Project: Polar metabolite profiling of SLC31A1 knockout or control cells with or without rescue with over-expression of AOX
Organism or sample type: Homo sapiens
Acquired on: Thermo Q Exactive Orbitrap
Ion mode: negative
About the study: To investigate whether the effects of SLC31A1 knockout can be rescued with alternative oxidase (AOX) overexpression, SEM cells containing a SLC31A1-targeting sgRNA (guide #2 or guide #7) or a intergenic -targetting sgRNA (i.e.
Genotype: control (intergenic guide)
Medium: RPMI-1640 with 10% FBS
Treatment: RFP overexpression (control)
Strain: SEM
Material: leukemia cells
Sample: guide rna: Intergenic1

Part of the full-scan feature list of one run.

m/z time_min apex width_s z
177.041 5.62 3.7e6 24 -
141.020 5.62 1.7e6 16 -
394.931 5.64 2.6e6 35 -
395.036 5.66 2.0e6 9 -
257.872 5.67 1.8e6 10 -
394.756 5.67 1.7e6 7 -
395.020 5.69 4.8e6 15 -
258.010 5.69 2.1e6 15 -
130.087 5.72 3.9e6 41 -
139.989 5.74 4.9e6 13 -
129.019 5.77 8.4e6 34 -
99.009 5.77 2.6e6 40 -
142.999 5.79 2.3e6 35 -
233.031 5.81 2.5e6 34 -
112.988 5.81 1.6e6 18 -
191.020 5.84 1.8e6 29 -
111.009 5.89 2.4e6 43 -
257.971 5.94 1.8e6 12 -
257.995 6.01 1.7e6 9 -
138.002 6.11 2.9e6 93 -
426.938 6.15 1.5e7 30 1
257.995 6.16 1.6e6 13 -
139.989 6.23 2.2e6 13 -
257.995 6.28 1.6e6 7 -
395.948 6.33 1.7e6 10 -
257.967 6.36 1.6e6 12 -
394.993 6.45 4.5e6 61 -
123.999 6.45 2.0e6 57 -
394.759 6.45 1.7e6 10 -
395.000 6.48 1.8e6 6 -
395.948 6.52 1.8e6 7 -
364.992 6.78 4.7e7 17 1
128.035 6.78 1.4e7 18 -
75.009 6.78 1.2e7 4 -
203.037 6.78 1.8e6 6 -
119.035 6.80 1.5e7 19 -
89.024 6.80 8.5e6 22 -
172.025 6.80 4.2e6 21 -
75.009 6.83 1.4e7 9 -
586.994 6.83 3.4e6 9 -
391.034 6.87 5.5e6 10 1
333.019 6.88 2.1e6 16 -
99.009 6.88 1.7e6 6 -
383.048 6.90 4.3e6 17 -
115.004 6.90 3.7e6 18 -
191.020 6.93 2.0e7 27 -
129.019 6.93 1.3e7 28 1
233.031 6.95 2.2e6 41 -
274.000 7.00 3.0e6 19 1
99.009 7.00 1.8e6 21 -
181.992 7.03 3.8e6 138 -
75.009 7.05 8.8e6 6 -
105.019 7.05 6.4e6 4 -
114.056 7.05 4.5e6 16 -
461.075 7.07 1.8e6 18 1
303.036 7.07 1.7e6 42 -
261.062 7.17 3.4e7 25 1
171.030 7.17 7.6e6 25 1
367.007 7.17 3.1e6 58 -
305.033 7.17 1.8e6 12 1
293.052 7.17 1.7e6 42 -
219.032 7.20 4.5e6 18 -
375.075 7.22 1.6e6 18 -
257.031 7.34 1.6e6 21 1
147.030 7.40 2.1e6 67 -
323.063 7.47 3.0e6 29 1
257.982 7.50 6.6e6 3 1
94.981 7.52 4.0e6 42 -
103.004 7.58 5.8e6 6 -
131.035 7.60 2.0e6 8 -
130.015 7.65 9.7e6 24 1
363.038 7.67 1.8e6 19 1
277.038 7.68 1.7e6 18 -
135.030 7.70 7.8e6 8 -
96.970 7.70 1.6e6 6 -
173.009 7.73 7.2e6 39 -
142.999 7.73 1.9e6 14 -
355.053 7.80 2.1e6 22 -
335.043 7.83 5.0e7 9 1
334.047 7.83 1.2e7 9 -
195.051 7.83 1.1e7 15 -
337.059 7.83 6.7e6 9 1
367.070 7.83 3.1e6 6 -
369.014 7.83 1.7e6 8 1
349.040 7.83 1.7e6 12 -
336.062 7.83 1.7e6 9 -
327.058 7.87 8.8e6 11 -
163.025 7.88 2.3e8 15 1
103.004 7.88 5.9e7 7 1
105.019 7.88 3.0e6 33 -
306.052 7.90 6.7e6 9 -
96.970 7.90 4.9e6 12 -
329.073 7.90 1.7e6 9 1
307.048 7.92 2.5e7 9 1
339.075 7.92 1.7e6 9 -
165.041 7.93 8.1e7 12 1
279.053 7.93 4.6e7 7 1
278.057 7.93 1.2e7 6 -
309.064 7.93 9.2e6 7 1
226.997 7.93 3.0e6 35 -
89.024 7.93 2.8e6 66 -
308.067 7.93 2.4e6 6 -
299.062 7.93 1.8e6 7 -
313.024 7.93 1.7e6 4 1
135.030 7.95 5.6e8 10 1
75.009 7.95 5.4e6 10 -
117.019 7.95 2.5e6 15 -
177.041 7.95 2.1e6 16 -
271.067 7.95 2.0e6 4 -
115.004 7.98 5.2e6 4 -
129.019 8.00 1.0e7 7 -
281.052 8.00 9.5e6 10 -
71.014 8.00 3.7e6 6 -
135.025 8.00 2.4e6 9 -
245.043 8.00 2.3e6 12 -
208.986 8.00 1.9e6 31 -
309.047 8.02 1.2e7 12 1
96.970 8.02 7.3e6 7 -
191.020 8.05 1.8e7 15 1
180.991 8.05 8.4e6 12 -
337.042 8.05 6.5e6 10 1
142.999 8.05 4.3e6 30 -
182.988 8.05 3.0e6 10 -
99.009 8.05 2.7e6 7 -
98.967 8.05 2.6e6 42 -
145.014 8.07 8.1e8 15 1
115.004 8.07 2.0e7 13 -
71.014 8.07 4.1e6 7 -
363.038 8.07 3.8e6 10 -
291.036 8.10 9.9e6 10 -
179.056 8.10 1.8e6 13 -
289.038 8.10 1.8e6 15 1
190.036 8.12 1.8e7 19 1
87.009 8.12 6.3e6 15 -
88.004 8.12 2.6e6 19 -
88.040 8.12 2.1e6 24 -
144.007 8.12 2.0e6 19 -
174.041 8.12 1.8e6 26 -
394.966 8.17 4.2e7 3 1
257.982 8.17 5.9e6 3 -
306.986 8.17 5.6e6 3 1
161.009 8.17 1.8e6 42 -
75.009 8.22 2.2e6 6 -
231.051 8.27 3.4e6 12 -
94.981 8.27 3.1e6 14 -
75.009 8.37 2.2e6 19 -
391.089 8.39 2.0e6 16 1
309.064 8.42 9.2e6 10 -
308.068 8.42 2.2e6 9 -
337.059 8.45 3.8e6 16 -
115.004 8.47 4.1e6 7 -
94.981 8.47 3.3e6 10 -
87.009 8.47 3.1e6 7 -
339.075 8.49 1.5e7 11 1
338.078 8.49 4.0e6 11 -
165.041 8.50 1.7e8 13 1
311.062 8.50 3.4e6 12 -
335.063 8.50 3.1e6 16 -
130.051 8.55 2.4e6 13 -
365.054 8.62 2.1e6 18 1
101.024 8.65 3.6e6 21 -
119.035 8.65 2.3e6 15 1
265.057 8.67 2.9e6 20 -
349.059 8.67 3.5e6 6 1
245.031 8.67 2.6e6 19 -
175.085 8.70 2.2e6 4 -
341.073 8.72 2.3e6 10 1
375.038 8.72 2.0e6 9 1
339.058 8.74 3.2e6 16 -
300.040 8.75 4.6e6 10 -
71.014 8.75 2.3e6 4 -
175.025 8.77 2.3e9 7 -
124.007 8.77 1.3e7 13 -
359.043 8.77 1.2e7 31 -
174.017 8.77 4.7e6 30 -
358.047 8.77 3.3e6 24 -
112.988 8.77 2.3e6 9 -
116.007 8.82 2.7e6 24 -
373.040 8.84 4.1e6 25 -
335.044 8.84 2.4e6 4 -
175.025 8.85 2.6e9 16 1
86.001 8.85 1.8e6 6 -
115.004 8.87 5.7e7 24 -
99.009 8.87 3.3e6 41 -
112.988 8.87 2.7e6 6 -
85.029 8.87 2.4e6 30 -
175.033 8.90 1.6e7 22 -
113.024 8.90 4.6e6 27 -
346.057 8.90 2.9e6 12 -
522.088 8.90 2.5e6 10 1
351.058 8.92 6.2e7 21 1
175.031 8.92 1.7e7 21 -
87.009 8.92 1.5e7 28 -
174.964 8.92 8.4e6 22 -
331.072 8.92 4.7e6 64 -
174.959 8.92 2.5e6 16 -
175.009 8.92 2.4e6 19 -
175.017 8.95 1.8e7 12 -
178.032 8.95 2.7e6 21 -
360.047 8.95 1.8e6 25 -
409.099 8.96 4.3e6 40 1
175.018 8.97 1.4e7 13 -
175.040 8.97 2.4e6 12 -
353.062 8.97 2.2e6 19 -
145.014 8.99 1.4e7 25 -
127.004 8.99 7.8e6 31 -
145.062 8.99 5.4e6 13 -
175.089 8.99 4.5e6 9 -
112.988 9.04 2.8e6 15 -
195.051 9.04 2.0e6 12 -
175.018 9.07 6.7e6 6 -
111.009 9.07 5.0e6 25 -
323.063 9.07 2.6e6 34 -
131.046 9.07 2.5e6 12 -
391.089 9.07 2.3e6 28 1
406.009 9.07 1.9e6 10 -
367.053 9.14 1.1e7 39 1
277.057 9.14 9.1e6 37 -
305.052 9.14 2.5e6 30 -
247.046 9.14 1.8e6 27 -
135.030 9.17 6.9e6 49 -
277.944 9.17 3.1e6 13 -
375.038 9.17 2.7e6 13 -
321.047 9.22 1.9e6 21 -
94.981 9.24 4.7e6 43 -
128.035 9.27 2.4e6 7 -
175.033 9.32 3.9e6 15 -
174.964 9.34 1.6e6 6 -
175.018 9.36 3.9e6 13 -
146.046 9.39 6.9e7 12 1
128.035 9.41 1.0e7 12 -
435.079 9.41 9.2e6 13 -
335.062 9.41 2.5e6 13 -
175.018 9.41 2.2e6 6 -
174.041 9.46 4.6e6 10 -
182.059 9.56 5.3e6 13 1
96.970 9.56 5.0e6 9 -
244.059 9.56 3.1e6 13 -
132.030 9.59 2.4e6 12 -
503.055 9.61 1.7e7 10 1
304.061 9.61 8.4e6 13 1
385.063 9.61 4.0e6 50 -
138.020 9.61 3.8e6 233 -
89.024 9.61 2.1e6 52 -
506.059 9.61 1.8e6 12 1
75.009 9.64 1.2e7 9 -
171.007 9.71 2.7e6 12 -
85.030 9.74 2.4e6 9 -
339.058 9.79 1.5e6 15 -
94.981 9.81 5.0e6 72 -
117.019 9.81 2.7e6 15 -
426.023 9.85 2.2e7 13 1
191.020 9.88 5.4e7 22 1
147.030 9.88 5.0e7 21 1
129.019 9.88 3.8e7 22 1
209.031 9.88 1.8e7 21 1
409.044 9.88 9.6e6 13 1
427.054 9.88 8.9e6 12 1
401.058 9.88 8.4e6 16 1
419.069 9.88 7.3e6 15 1
165.041 9.88 5.6e6 22 -
99.009 9.88 5.3e6 27 -
383.047 9.88 5.0e6 16 1
85.030 9.88 3.2e6 15 -
391.033 9.88 3.2e6 14 1
164.057 9.88 2.4e6 22 1
408.048 9.88 2.3e6 13 -
426.056 9.88 2.2e6 12 -
83.014 9.88 2.0e6 25 -
87.009 9.91 1.6e7 10 1
111.009 9.91 1.1e7 30 -
101.024 9.91 3.6e6 13 1
606.076 9.93 4.3e6 12 1
117.019 9.93 2.5e6 10 -
75.009 9.98 9.5e6 6 -
341.073 10.01 3.1e6 31 -
425.039 10.03 3.4e6 10 1
75.009 10.03 1.6e7 4 -
407.028 10.03 2.9e6 9 1
163.025 10.06 2.6e7 17 1
207.015 10.06 2.5e7 15 1
423.023 10.06 7.2e6 12 1
415.037 10.06 5.1e6 12 1
422.027 10.06 1.7e6 12 -
75.009 10.11 1.5e7 6 -
105.019 10.18 7.3e6 17 -
123.999 10.18 1.5e6 14 -
123.999 10.26 1.8e6 8 -
105.019 10.31 1.5e7 11 1
177.004 10.31 2.2e6 17 -
170.994 10.34 2.7e6 12 1
363.002 10.34 1.9e6 12 1
133.014 10.41 1.8e7 11 1
115.004 10.41 2.2e6 12 1
96.970 10.44 3.3e6 20 -
321.047 10.46 2.0e6 12 1
179.056 10.49 1.3e7 14 1
393.013 10.54 4.6e6 13 -
123.999 10.56 1.9e6 18 -
437.019 10.61 1.7e6 20 1
135.030 10.64 2.3e8 18 1
207.015 10.64 5.4e7 17 1
422.027 10.64 1.4e7 24 -
105.019 10.64 4.4e6 11 -
415.037 10.64 2.6e6 15 -
217.036 10.64 1.6e6 14 -
135.035 10.66 1.7e6 15 -
423.023 10.69 5.4e7 24 1
379.033 10.74 2.9e6 26 1
565.050 10.76 2.7e6 11 1
505.989 10.76 2.0e6 16 1
123.999 10.77 1.9e6 9 -
363.038 10.77 1.7e6 21 1
129.019 10.82 2.5e6 6 -
402.996 10.84 6.4e6 14 -
75.009 10.89 3.6e6 21 -
123.999 10.89 2.3e6 9 -
94.981 10.99 4.2e6 12 -
145.014 11.07 3.2e6 26 -
341.073 11.07 2.4e6 14 1
335.007 11.10 5.7e6 9 -
118.999 11.12 1.8e7 11 -
402.012 11.17 1.7e6 14 1
123.999 11.20 2.4e6 14 -
94.981 11.25 4.2e6 15 -
334.047 11.27 2.3e6 17 -
335.043 11.28 9.4e6 17 1
267.036 11.30 4.8e6 12 -
425.039 11.30 2.9e6 9 -
123.999 11.30 2.5e6 8 -
279.036 11.30 1.6e6 12 1
88.988 11.33 8.4e6 5 -
427.055 11.38 2.3e6 14 1
165.041 11.40 3.0e7 17 1
209.031 11.40 1.7e7 17 1
129.019 11.40 2.2e6 12 -
88.988 11.43 6.6e7 8 1
307.012 11.43 4.4e6 9 1
129.020 11.45 1.9e6 6 -
220.940 11.48 4.0e6 9 1
88.988 11.56 4.2e7 8 -
88.988 11.66 2.5e7 12 -
94.981 11.71 3.9e6 23 -
442.018 11.79 2.4e6 17 -
129.019 11.84 1.9e6 15 -
191.020 11.89 1.0e7 17 -
152.989 11.89 3.9e6 18 1
111.009 11.89 1.8e6 51 -
197.987 11.91 1.7e8 18 1
153.997 11.91 9.3e7 18 1
123.999 11.91 1.3e7 15 -
106.996 11.91 7.4e6 15 -
94.981 11.94 4.2e6 8 -
333.047 12.02 1.6e6 23 -
94.981 12.07 4.4e6 8 -
381.049 12.12 8.7e6 17 1
380.053 12.12 2.2e6 17 -
94.981 12.19 4.5e6 9 -
129.020 12.19 2.7e6 49 -
363.038 12.22 1.9e6 20 1
319.031 12.22 1.8e6 14 -
94.981 12.50 4.2e6 15 -
116.983 12.50 4.0e6 18 -
337.042 12.53 4.6e6 14 -
347.027 12.71 1.0e7 17 1
94.981 12.71 4.0e6 57 -
189.004 12.76 3.8e6 14 -
337.042 12.99 3.9e6 14 1
127.004 13.07 4.0e6 25 1
320.063 13.35 5.4e6 11 1
302.052 13.35 2.6e6 11 1
275.041 13.40 1.7e6 16 1
347.027 13.68 3.3e6 19 1
94.981 13.74 3.6e6 20 -
173.105 14.10 2.4e6 23 1
94.981 14.15 3.5e6 12 -
94.981 14.57 3.4e6 8 -
410.961 14.66 4.7e6 19 1
94.981 15.01 3.4e6 20 -
94.981 15.34 3.5e6 11 -
394.966 15.37 7.2e6 3 1
94.981 15.76 3.2e6 12 -
94.981 16.22 3.3e6 8 -
94.981 16.53 3.2e6 19 -
94.981 16.69 3.3e6 17 1
94.981 16.92 3.2e6 9 -
94.981 17.18 3.1e6 14 -
94.981 17.70 4.1e6 18 -
80.012 17.70 1.9e6 7 -
80.012 17.85 3.1e6 13 -
348.388 17.87 1.7e6 24 -
187.956 17.89 1.9e6 32 -
335.900 17.89 1.8e6 26 -
228.932 17.92 7.6e7 29 -
400.869 17.92 5.3e7 26 1
440.861 17.92 2.2e7 26 -
347.887 17.92 1.9e7 25 -
612.800 17.92 1.4e7 22 1
100.986 17.92 1.1e7 43 -
546.825 17.92 8.6e6 25 -
